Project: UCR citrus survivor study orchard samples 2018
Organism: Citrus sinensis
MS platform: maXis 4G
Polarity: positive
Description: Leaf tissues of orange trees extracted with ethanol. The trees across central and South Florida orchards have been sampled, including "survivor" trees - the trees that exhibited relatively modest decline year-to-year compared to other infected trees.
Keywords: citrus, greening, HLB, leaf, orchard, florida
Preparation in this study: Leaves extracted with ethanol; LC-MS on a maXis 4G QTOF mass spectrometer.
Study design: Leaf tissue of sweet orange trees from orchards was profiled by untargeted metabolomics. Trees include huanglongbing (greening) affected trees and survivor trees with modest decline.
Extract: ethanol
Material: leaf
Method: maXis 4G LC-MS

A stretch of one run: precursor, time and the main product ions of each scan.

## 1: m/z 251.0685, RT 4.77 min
{"mz": [83.0886,107.0856,119.0833,128.0483,135.0734,145.0957,147.0855,173.0652,176.0396,181.0610,184.9733,189.1709,193.0960,205.0817,229.0562,232.1305,233.1562,233.2262,240.0824,251.0702], "h": [0.07,0.09,0.06,0.10,0.07,0.10,0.06,0.09,0.09,0.11,0.06,0.09,0.16,0.10,0.07,0.09,0.08,0.10,0.16,1.00]}

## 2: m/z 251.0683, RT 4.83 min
{"mz": [123.1165,142.0853,149.1333,169.0967,185.1282,195.0630,222.1348,238.0862,251.0690], "h": [0.10,0.08,0.10,0.08,0.07,0.07,0.08,0.09,1.00]}

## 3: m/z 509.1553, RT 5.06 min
{"mz": [85.0274,96.0152,149.0632,161.1340,185.1134,201.1241,204.1823,211.1573,226.0456,229.0879,251.0691,252.0710,253.1450,266.2052,275.0717,281.0795,282.0815,283.0536,283.0942,287.0734,299.0944,304.0416,315.2320,321.1418,343.0781,343.2125,348.1553,356.1760,357.1823,379.1956,459.7509,463.1461,490.2710,506.1485,507.2865,509.1523], "h": [0.03,0.03,0.03,0.03,0.04,0.03,0.04,0.03,0.04,0.04,0.21,0.06,0.04,0.03,0.04,1.00,0.20,0.03,0.12,0.03,0.09,0.03,0.03,0.04,0.04,0.03,0.03,0.04,0.03,0.03,0.03,0.03,0.03,0.03,0.04,0.04]}

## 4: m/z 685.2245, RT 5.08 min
{"mz": [233.0052,263.0525,264.0564,283.0914,330.0739,345.0956,397.0865,410.0977,412.1158,413.0759,425.1212,426.1238,427.1368,428.1404,429.1434,445.1499], "h": [0.02,0.25,0.03,0.03,0.02,0.06,0.04,0.04,0.05,0.02,0.31,0.07,1.00,0.29,0.05,0.03]}

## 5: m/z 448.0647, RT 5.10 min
{"mz": [136.0212,165.9773,194.0099,195.0131,196.0052,281.0795,282.0840,283.0737,448.0648], "h": [0.04,0.10,1.00,0.12,0.10,0.39,0.05,0.03,0.24]}

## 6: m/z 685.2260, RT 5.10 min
{"mz": [263.0533,395.0710,397.0884,410.0960,411.1039,412.1079,425.1223,426.1254,427.1365,428.1384,443.1402,445.1541,513.1729,683.3184,683.3531], "h": [0.06,0.11,0.02,0.10,0.04,0.03,1.00,0.20,0.51,0.11,0.02,0.03,0.02,0.02,0.03]}

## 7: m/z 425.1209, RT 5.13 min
{"mz": [76.0208,94.0204,100.1139,116.0678,121.0619,133.1020,143.1125,155.1027,163.0429,165.0666,167.0335,177.0047,177.0563,179.1384,183.0869,195.0735,211.0944,212.1478,217.0920,219.0625,219.0866,222.1400,227.1481,229.0602,247.0630,260.1169,287.1454,297.1097,349.1078,359.1626,392.1306,395.0778,405.1459,423.1748,423.2520,425.1247], "h": [0.04,0.05,0.06,0.04,0.08,0.09,0.08,0.06,0.04,0.04,0.09,0.05,0.04,0.05,0.05,0.04,0.06,0.04,0.05,0.04,0.05,0.05,0.07,0.06,0.05,0.06,0.06,0.04,0.06,0.04,0.06,0.15,0.04,0.06,0.06,1.00]}

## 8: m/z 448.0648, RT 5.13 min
{"mz": [81.0677,97.0685,109.0700,109.1032,111.0429,130.0521,147.0259,164.1525,165.9752,177.0517,193.8264,194.0105,195.0076,200.1034,204.1092,212.0730,217.0882,219.1387,223.1045,229.0789,237.0953,241.0783,243.0706,267.1606,277.9899,281.0798,282.0807,283.0733,299.0837,339.6771,359.1436,366.0701,373.0580,381.0383,384.1213,448.0672], "h": [0.05,0.05,0.05,0.05,0.05,0.06,0.05,0.05,0.08,0.05,0.07,1.00,0.11,0.05,0.05,0.06,0.06,0.08,0.07,0.06,0.05,0.06,0.05,0.05,0.05,0.56,0.10,0.08,0.05,0.07,0.05,0.05,0.05,0.07,0.05,0.19]}

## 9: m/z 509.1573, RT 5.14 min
{"mz": [83.0839,123.0532,144.0772,159.0298,169.0997,177.0534,187.0219,202.1053,203.0325,229.0998,234.1489,249.0813,251.0683,252.0692,253.9190,254.0022,269.0918,281.0796,282.0798,289.1112,299.0964,300.0941,302.0674,304.1161,347.1232,351.1947,373.1424,373.9061,374.1797,385.6877,423.1919,457.3317,464.1241,488.2346,506.2762,507.2659], "h": [0.03,0.03,0.03,0.03,0.04,0.03,0.03,0.03,0.04,0.05,0.03,0.03,0.34,0.16,0.03,0.03,0.03,1.00,0.15,0.03,0.10,0.03,0.03,0.03,0.03,0.03,0.03,0.03,0.03,0.03,0.03,0.03,0.03,0.03,0.05,0.04]}

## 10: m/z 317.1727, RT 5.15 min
{"mz": [81.0343,98.9794,107.0507,132.0930,136.0164,139.1161,141.0912,157.0643,181.0987,196.0607,198.0959,199.0544,201.0099,202.1116,205.0671,210.1314,210.9969,217.9177,226.0711,229.0824,236.1400,242.0232,253.0888,254.0542,257.0672,259.1016,263.7904,282.0544,283.0551,289.1116,295.1293,302.0721,303.0756,315.0908,315.2130,317.1714], "h": [0.12,0.17,0.15,0.14,0.14,0.11,0.14,0.11,0.11,0.15,0.13,0.12,0.16,0.12,0.13,0.15,0.13,0.22,0.13,0.12,0.12,0.14,0.14,0.11,0.26,0.52,0.14,0.16,0.14,0.12,0.14,0.14,0.26,0.30,0.13,1.00]}

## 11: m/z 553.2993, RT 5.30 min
{"mz": [86.0959,147.0449,172.0813,172.1591,208.0770,229.0708,230.0893,271.1013,276.1256,285.1052,288.0820,313.0730,317.0516,327.1609,343.1165,344.1278,345.1244,359.0714,365.1033,369.0295,385.0592,389.1270,394.0989,396.0682,432.1762,436.1390,444.1942,455.3058,463.0853,468.1459,477.1241,509.3017,533.1651,534.7963,551.2952,553.2997], "h": [0.02,0.02,0.02,0.02,0.02,0.02,0.03,0.02,0.02,0.02,0.02,0.06,0.02,0.04,0.14,0.02,0.03,0.02,0.04,0.02,0.03,0.02,0.02,0.02,0.02,0.03,0.02,0.02,0.03,0.03,0.02,0.02,0.03,0.03,0.03,1.00]}

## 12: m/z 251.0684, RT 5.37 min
{"mz": [107.0853,119.0104,120.0434,135.1176,171.1122,180.0081,181.0520,201.1499,210.1305,228.0937,232.0972,234.1391,236.0850,237.0922,237.7339,245.0298,246.0517,251.0683], "h": [0.02,0.01,0.01,0.01,0.01,0.01,0.01,0.01,0.01,0.01,0.01,0.01,0.01,0.01,0.01,0.01,0.01,1.00]}

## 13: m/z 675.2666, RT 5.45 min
{"mz": [213.0516,229.0844,261.0237,349.1459,455.1702,469.1883,471.1713,472.1765,482.1620,483.1646,484.1726,497.1822,498.1814,499.1932,512.1845,515.1829,516.2057,524.1644,527.1967,529.2049,556.1949,557.1974,558.1937,569.2045,570.2004,597.2047,629.2249,630.2278,631.2202,632.2408,647.2457,648.2574,671.3135,672.2714,673.2450,675.2707], "h": [0.06,0.13,0.06,0.06,0.09,0.10,0.08,0.08,0.21,0.11,0.06,0.44,0.33,0.14,0.13,0.10,0.06,0.12,0.07,0.10,0.68,0.36,0.17,0.08,0.08,0.13,1.00,0.66,0.28,0.19,0.19,0.06,0.07,0.10,0.15,0.66]}

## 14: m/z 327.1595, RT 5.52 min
{"mz": [98.9840,157.0640,169.0646,175.0446,175.1084,183.0808,191.0383,201.0531,203.0319,211.0763,212.0814,217.0504,225.0965,227.0641,229.0491,239.0703,240.0749,241.0489,241.0821,243.0659,243.1071,253.0858,255.0657,259.0981,267.1354,270.0843,271.0950,272.1000,273.1148,285.1136,286.1172,296.1387,297.1149,298.1187,325.1584,327.1610], "h": [0.03,0.04,0.02,0.03,0.08,0.07,0.02,0.02,0.02,0.07,0.02,0.02,0.03,0.03,0.05,0.23,0.03,0.09,0.04,0.02,0.02,0.05,0.06,0.11,0.02,0.02,0.18,0.04,0.02,0.30,0.04,0.03,0.27,0.04,0.05,1.00]}

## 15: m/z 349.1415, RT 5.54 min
{"mz": [85.0647,121.1024,134.0306,154.0763,157.0204,160.0393,161.0185,161.0413,178.0224,178.0660,179.1430,179.1885,196.9147,207.1230,210.1210,219.0715,227.0573,234.9323,239.1142,244.0576,246.0438,251.0562,262.1530,308.0932,316.7091,324.0788,325.0626,325.2028,329.1866,331.0374,331.0890,335.2881,342.1045,347.0929,347.1716,349.1391], "h": [0.06,0.04,0.04,0.03,0.03,0.16,0.04,0.03,0.04,0.04,0.03,0.04,0.05,0.03,0.04,0.03,0.05,0.04,0.04,0.04,0.04,0.03,0.04,0.03,0.04,0.03,0.05,0.03,0.04,0.03,0.04,0.03,0.04,0.03,0.03,1.00]}

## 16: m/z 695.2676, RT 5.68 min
{"mz": [321.2050,323.1471,324.1509,325.1537,365.0630,366.0679,380.0874,395.1103,396.1144,397.1168], "h": [0.03,1.00,0.19,0.02,0.18,0.04,0.07,0.68,0.16,0.04]}

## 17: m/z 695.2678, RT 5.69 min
{"mz": [321.2037,323.1471,324.1508,325.1520,365.0634,366.0670,380.0884,381.0895,395.1107,396.1122,397.1188,437.1968,441.1146], "h": [0.07,1.00,0.20,0.02,0.19,0.03,0.07,0.02,0.70,0.17,0.03,0.03,0.14]}

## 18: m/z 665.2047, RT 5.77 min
{"mz": [196.1121,229.0440,247.2100,255.1483,259.0945,267.0336,269.1368,306.1478,312.0925,323.1441,326.0756,329.1002,341.0542,365.1385,373.1296,373.1780,374.1328,379.2540,381.0929,389.1194,401.1164,404.1805,405.1357,405.2012,407.2046,411.1044,412.1124,416.1135,425.1220,441.1208,443.2275,451.1960,471.7033,536.1629,536.6556,662.1885], "h": [0.10,0.06,0.07,0.05,0.20,0.05,0.05,0.06,0.05,0.20,0.06,0.06,0.05,0.07,0.20,0.05,0.30,0.06,0.21,0.05,0.06,0.05,0.06,0.13,0.07,1.00,0.20,0.13,0.09,0.17,0.05,0.05,0.05,0.15,0.06,0.05]}

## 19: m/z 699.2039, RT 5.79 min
{"mz": [165.0608,168.0804,183.1265,196.1145,227.0764,227.1183,235.0944,258.0803,271.0464,323.1445,337.2442,359.1108,369.1287,397.1982,411.0630,425.1391,426.0952,432.1848,440.1947,441.1156,442.1180,443.1221,451.0978,453.5298,463.6672,474.0790,476.1527,481.6594,494.6767,526.6384,529.2670,626.2429,678.2045,679.4251,697.2202,697.3329], "h": [0.05,0.05,0.05,0.06,0.06,0.07,0.06,0.05,0.05,0.39,0.05,0.11,0.08,0.09,0.09,0.05,0.12,0.06,0.05,1.00,0.18,0.08,0.07,0.05,0.06,0.05,0.05,0.06,0.05,0.06,0.07,0.05,0.05,0.07,0.07,0.05]}

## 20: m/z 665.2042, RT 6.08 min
{"mz": [189.0522,205.0505,217.0509,226.0602,241.0856,243.0659,244.0733,259.0970,260.1009,278.0708,287.0770,296.0807,297.0472,297.0861,305.0842,315.0540,333.0676,347.0494,396.0836,407.1179,408.1247,410.1236,411.1068,412.1100,416.1203,417.1285,418.1215,425.1274,437.1921,438.1971,536.1599,536.6599,537.1630,537.6667,573.1580,591.1614], "h": [0.04,0.06,0.08,0.04,0.06,0.06,0.04,0.45,0.06,0.34,0.43,0.38,0.11,0.04,0.04,0.13,0.06,0.04,0.04,0.24,0.07,0.19,1.00,0.13,0.94,0.20,0.04,0.17,0.08,0.03,0.75,0.43,0.25,0.05,0.05,0.04]}

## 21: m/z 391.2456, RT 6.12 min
{"mz": [165.0528,169.0136,197.0077,215.0148,288.0630,313.0717,314.0756,316.0590,321.1674,328.0956,331.0811,341.0661,342.0676,343.0477,356.0900,357.0917,359.0760,360.0763,373.0906,374.0984,389.1241,391.2459], "h": [0.01,0.02,0.03,0.01,0.01,0.02,0.01,0.02,0.01,0.02,0.03,0.09,0.01,0.02,0.03,0.01,0.20,0.03,0.02,0.03,0.44,1.00]}

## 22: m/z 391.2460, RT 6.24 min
{"mz": [163.0744,165.0544,169.0132,174.0687,197.0111,285.0757,298.0485,301.0268,313.0699,314.0773,316.0585,317.0614,328.0901,331.0805,332.0818,341.0677,342.0735,343.0436,349.1446,356.0891,357.0958,359.0740,360.0802,373.0927,374.1024,389.1242,389.2313,391.2469], "h": [0.03,0.04,0.06,0.03,0.06,0.02,0.03,0.03,0.09,0.02,0.07,0.02,0.03,0.21,0.04,0.15,0.03,0.06,0.06,0.10,0.03,0.35,0.04,0.04,0.11,1.00,0.10,0.36]}

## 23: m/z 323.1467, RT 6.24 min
{"mz": [105.0329,125.0975,132.9124,172.0783,183.0759,201.0942,215.0338,223.0730,224.1071,234.2228,241.0476,255.0687,257.0418,259.1000,263.0975,267.0493,267.0984,270.0863,271.0926,272.1523,280.1283,281.0787,281.1373,282.0842,283.0894,284.0440,295.0843,295.1305,299.0877,303.0837,305.1205,313.2063,316.1460,321.1396,321.2079,323.1485], "h": [0.11,0.02,0.02,0.02,0.06,0.02,0.02,0.02,0.09,0.02,0.02,0.03,0.02,0.02,0.02,0.02,0.02,0.03,0.05,0.02,0.05,0.25,0.04,0.07,0.02,0.02,0.02,0.04,0.09,0.02,0.02,0.02,0.02,0.03,0.03,1.00]}

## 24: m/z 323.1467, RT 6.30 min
{"mz": [81.0715,105.0342,117.0718,118.0251,145.1003,153.0538,161.1290,162.1406,167.1285,173.0898,175.0343,177.1310,183.0784,184.0493,191.0345,195.0650,211.0732,224.9309,227.0718,239.0730,241.0518,241.0899,242.0809,255.0644,264.0956,270.0795,276.8843,281.0351,281.0791,282.0869,297.1061,299.0894,300.0686,321.2046,321.2428,323.1469], "h": [0.01,0.02,0.01,0.02,0.02,0.02,0.02,0.02,0.02,0.01,0.02,0.01,0.01,0.02,0.02,0.02,0.01,0.01,0.04,0.02,0.02,0.02,0.01,0.03,0.01,0.02,0.01,0.02,0.25,0.04,0.01,0.06,0.02,0.06,0.02,1.00]}

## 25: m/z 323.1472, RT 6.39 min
{"mz": [85.0641,114.9548,117.0698,137.0847,142.0767,149.1362,159.0826,162.0117,167.0719,187.1487,207.1476,209.0768,217.1794,227.0694,239.0695,241.0831,242.1214,252.0750,256.0721,261.1103,263.1281,263.1585,265.0878,271.0969,272.0699,273.0649,281.0783,282.0814,283.0710,291.1941,293.1007,297.1100,299.0645,306.1358,317.0724,323.1461], "h": [0.01,0.01,0.02,0.02,0.02,0.01,0.02,0.02,0.02,0.02,0.01,0.02,0.02,0.01,0.01,0.02,0.01,0.02,0.01,0.02,0.02,0.01,0.03,0.03,0.02,0.02,0.16,0.05,0.02,0.02,0.03,0.03,0.01,0.01,0.01,1.00]}

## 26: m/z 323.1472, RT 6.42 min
{"mz": [110.0367,127.0549,131.0914,148.0853,159.0779,171.0415,183.0772,185.0551,190.1352,199.0709,199.1735,213.0514,217.0458,221.1246,227.0685,230.1655,233.1320,239.0700,241.0488,255.0614,256.1354,259.0990,270.0699,281.0807,281.1284,290.0884,291.1962,292.2030,294.0750,299.0910,303.1904,304.0384,306.0388,306.1320,313.2021,323.1487], "h": [0.02,0.02,0.03,0.03,0.02,0.02,0.02,0.02,0.02,0.02,0.02,0.03,0.04,0.03,0.02,0.03,0.02,0.05,0.04,0.02,0.02,0.02,0.03,0.31,0.02,0.02,0.02,0.02,0.02,0.05,0.02,0.02,0.02,0.02,0.03,1.00]}

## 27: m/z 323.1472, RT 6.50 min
{"mz": [107.0865,111.0779,121.1029,123.0427,123.1178,133.0196,135.1137,148.0833,157.0995,181.0147,203.0316,210.0667,211.0759,213.0542,227.0703,233.1393,235.1396,239.0451,249.1810,263.0574,271.0895,281.0804,282.0801,285.3253,290.0773,292.0948,292.9994,294.0746,295.0819,299.0998,300.0824,303.1997,310.1010,321.1372,321.2050,323.1473], "h": [0.03,0.03,0.02,0.04,0.02,0.02,0.03,0.02,0.02,0.02,0.02,0.02,0.02,0.02,0.02,0.02,0.02,0.02,0.02,0.02,0.04,0.32,0.03,0.03,0.04,0.02,0.02,0.15,0.04,0.04,0.02,0.02,0.02,0.02,0.46,1.00]}

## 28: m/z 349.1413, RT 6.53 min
{"mz": [109.1015,131.0706,133.0862,159.0393,171.1232,180.0568,199.1428,203.0654,221.0758,227.1273,228.0706,229.0894,236.1123,244.1311,245.0887,264.1003,278.7246,281.1036,282.0741,284.0535,284.6964,289.1382,298.7406,305.0555,310.0978,313.2364,315.2007,315.2361,317.1818,319.0646,321.7175,341.0699,347.1864,347.2129,347.3239,349.1422], "h": [0.04,0.04,0.04,0.04,0.04,0.05,0.05,0.06,0.05,0.04,0.04,0.04,0.04,0.05,0.04,0.04,0.05,0.04,0.04,0.08,0.06,0.04,0.05,0.04,0.05,0.04,0.04,0.04,0.04,0.05,0.06,0.04,0.07,0.04,0.04,1.00]}

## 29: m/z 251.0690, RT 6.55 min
{"mz": [93.0692,98.0679,105.0311,107.0491,132.9610,135.1158,150.0503,165.0943,168.0222,175.0355,175.1160,176.1512,193.0457,195.0658,197.1152,200.0576,201.0606,202.0599,204.1390,207.1245,209.0848,211.0636,212.0282,219.0235,220.0635,228.0488,231.1003,232.0732,233.1326,249.0915,251.0703], "h": [0.09,0.11,0.07,0.20,0.12,0.12,0.15,0.27,0.19,0.10,0.16,0.11,0.05,0.32,0.13,0.17,0.10,0.13,0.16,0.17,0.15,0.07,0.22,0.15,0.08,0.15,0.10,0.15,0.11,0.08,1.00]}

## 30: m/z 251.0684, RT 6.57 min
{"mz": [154.0382,165.0555,175.1293,192.0789,196.0675,200.0625,208.0707,208.1406,209.0996,211.1169,219.0376,220.0798,228.0318,243.0302,248.1739,251.0677], "h": [0.12,0.05,0.08,0.10,0.12,0.12,0.08,0.09,0.11,0.10,0.14,0.11,0.07,0.18,0.05,1.00]}

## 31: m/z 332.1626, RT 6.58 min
{"mz": [84.9628,98.0671,99.0787,133.0855,138.1043,158.0304,169.1279,170.1230,205.0385,215.1375,229.0855,245.1139,259.1549,260.0671,269.2565,271.0073,273.0369,282.0868,284.0452,287.1494,288.0416,288.1703,293.0654,298.1237,300.8908,301.0996,303.1869,309.0170,309.0762,310.3501,311.0624,317.0885,317.2209,319.0829,330.2151,332.1653], "h": [0.12,0.10,0.14,0.10,0.11,0.11,0.11,0.11,0.16,0.10,0.16,0.10,0.17,0.10,0.12,0.10,0.10,0.17,0.09,0.13,0.15,0.10,0.13,0.17,0.11,0.11,0.10,0.13,0.22,0.14,0.13,0.10,0.09,0.13,0.09,1.00]}

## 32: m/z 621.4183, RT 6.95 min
{"mz": [87.0446,135.1153,189.0266,195.0349,205.9548,222.1587,247.9337,267.1260,289.9433,293.2146,319.2108,323.1420,345.1550,359.0841,364.2185,366.1670,374.0956,389.1286,393.9703,395.1442,444.0987,462.3110,510.2090,519.2274,537.3024,539.2214,572.3739,575.3531,584.7024,600.4382,618.2687,618.3632,618.4738,619.3197,619.3832,621.4194], "h": [0.01,0.01,0.01,0.01,0.01,0.01,0.01,0.01,0.01,0.01,0.01,0.01,0.01,0.01,0.01,0.01,0.01,0.02,0.01,0.01,0.01,0.01,0.01,0.01,0.01,0.02,0.01,0.02,0.01,0.01,0.02,0.04,0.01,0.02,0.04,1.00]}

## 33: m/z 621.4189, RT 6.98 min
{"mz": [99.0804,120.1489,211.0756,213.0682,215.0299,215.0736,229.0862,257.0817,258.0919,269.1340,269.9497,281.1090,313.1438,313.2372,314.1503,315.1899,325.1121,325.1579,331.9571,351.9532,363.2275,397.0822,460.2250,461.2837,469.2262,469.7197,470.2629,533.1621,537.3070,540.0190,591.2302,618.3729,619.2506,619.3826,619.4327,621.4185], "h": [0.01,0.01,0.01,0.01,0.02,0.03,0.02,0.23,0.01,0.01,0.01,0.01,0.22,0.01,0.03,0.02,0.01,0.01,0.01,0.01,0.01,0.01,0.01,0.01,0.01,0.02,0.01,0.01,0.01,0.01,0.01,0.06,0.03,0.07,0.02,1.00]}

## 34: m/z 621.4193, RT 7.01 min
{"mz": [184.9667,185.0577,201.0895,214.0609,215.0350,215.0677,227.9291,229.0875,239.0699,248.9209,257.0820,258.0846,269.1387,305.2091,306.2151,309.1676,311.1560,313.1019,313.1446,313.2332,314.1463,315.1929,333.2004,551.2341,618.3578,618.3926,619.2458,619.3797,621.4176], "h": [0.02,0.02,0.03,0.02,0.12,0.04,0.02,0.03,0.03,0.02,0.88,0.12,0.03,0.03,0.06,0.03,0.02,0.03,1.00,0.03,0.06,0.03,0.02,0.02,0.03,0.03,0.04,0.21,0.90]}

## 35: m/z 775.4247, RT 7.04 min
{"mz": [97.0641,133.0850,165.0526,203.0642,247.1309,256.0341,264.2108,265.0856,309.3861,315.1931,327.1467,333.2012,348.1537,349.1646,371.1653,425.1411,448.7444,452.2223,453.2126,459.2810,465.2116,466.2113,467.2105,485.1924,491.7343,493.1620,494.1746,495.1494,516.2205,551.2811,552.2765,570.7728,608.1980,692.3475,773.3696,775.4229], "h": [0.01,0.02,0.01,0.01,0.01,0.01,0.01,0.02,0.01,0.02,0.01,0.02,0.01,0.02,0.01,0.01,0.01,0.01,0.02,0.01,0.10,0.03,0.01,0.02,0.01,0.06,0.03,0.01,0.01,0.10,0.02,0.01,0.01,0.01,0.01,1.00]}

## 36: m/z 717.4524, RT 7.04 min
{"mz": [204.0303,211.0610,221.1158,275.2023,287.1161,312.7663,313.2728,331.2915,333.2047,349.2352,351.2173,354.2358,358.6856,369.1279,371.1706,389.2301,390.2348,400.1608,407.2437,408.2376,460.1585,461.2083,555.3565,557.7036,579.3136,631.3929,632.3980,640.4800,647.3843,700.4954,701.2925,702.4840,715.2966,715.3969,715.4490,717.4562], "h": [0.01,0.01,0.01,0.03,0.02,0.02,0.01,0.02,0.06,0.02,0.07,0.01,0.01,0.01,0.01,0.09,0.01,0.01,0.04,0.02,0.01,0.01,0.01,0.01,0.01,0.02,0.02,0.01,0.02,0.01,0.02,0.02,0.01,0.04,0.03,1.00]}

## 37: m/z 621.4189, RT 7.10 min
{"mz": [157.1012,173.0953,175.1351,203.0549,244.0366,246.9189,283.0236,305.2507,350.2783,359.2173,360.2229,361.2324,363.2696,421.1975,423.2377,435.2173,449.1958,463.2190,475.2030,477.1913,509.2126,539.9972,551.2445,565.2444,566.2485,577.3657,579.2509,596.3014,598.3622,598.8615,610.2321,610.2681,618.3003,618.3665,619.3777,621.4184], "h": [0.01,0.01,0.03,0.01,0.01,0.01,0.01,0.02,0.01,0.06,0.06,0.02,0.01,0.02,0.02,0.01,0.04,0.04,0.02,0.02,0.01,0.04,0.01,0.06,0.01,0.02,0.02,0.01,0.04,0.01,0.03,0.02,0.02,0.04,0.10,1.00]}

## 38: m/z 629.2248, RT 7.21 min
{"mz": [107.0854,173.1286,193.1064,198.1141,199.1507,209.1275,211.1464,243.1004,259.0978,283.2262,295.2401,327.1550,327.2483,329.2098,329.2414,367.2226,367.7168,439.2865,443.1958,453.1571,462.7347,467.1707,481.1796,499.1960,500.2158,507.2235,512.2622,513.2545,541.2074,569.1971,570.2115,598.2116,612.4241,627.2936,627.3612,629.2189], "h": [0.19,0.18,0.14,0.20,0.16,0.17,0.21,0.17,0.24,0.15,0.16,0.17,0.21,0.29,0.16,0.20,0.15,0.15,0.19,0.19,0.15,0.27,0.14,0.18,0.15,0.15,0.38,0.35,0.40,0.50,0.40,0.15,0.42,0.29,0.36,1.00]}

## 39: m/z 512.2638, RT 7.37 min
{"mz": [91.0404,105.0701,124.9916,131.0521,137.0581,145.0962,219.0483,229.0847,233.0500,252.0704,259.2074,281.0815,282.0834,283.1214,284.1591,297.0442,313.1559,331.1611,349.1679,356.1462,359.1154,365.1519,365.6578,366.1541,367.1857,422.2276,454.2169,494.2558,503.2580,503.7560,504.2593,505.2600,509.1743,509.3294,510.3206,512.2665], "h": [0.19,0.15,0.14,0.16,0.15,0.13,0.21,0.13,0.16,0.20,0.11,0.70,0.27,0.12,0.12,0.12,0.13,0.20,0.29,0.21,0.14,0.99,0.53,0.30,0.18,0.23,0.15,0.23,0.71,1.00,0.20,0.22,0.12,0.22,0.19,0.82]}

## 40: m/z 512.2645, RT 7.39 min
{"mz": [133.1043,181.0498,187.0403,189.0514,190.0728,243.0936,251.0676,251.1005,252.0706,253.1029,259.0941,267.0899,269.1092,269.1749,270.1132,281.0823,282.0817,283.2255,315.1620,326.1350,333.1719,349.1689,356.1464,365.1507,365.6551,367.1826,447.2101,453.3001,454.2218,454.7245,494.2556,503.2578,503.7562,509.2799,509.3245,512.2639], "h": [0.11,0.12,0.10,0.15,0.10,0.12,0.23,0.27,0.19,0.10,0.24,0.10,0.28,0.10,0.10,0.70,0.15,0.11,0.11,0.10,0.18,0.30,0.16,0.18,0.14,0.21,0.14,0.09,1.00,0.48,0.16,0.40,0.47,0.13,0.12,0.59]}
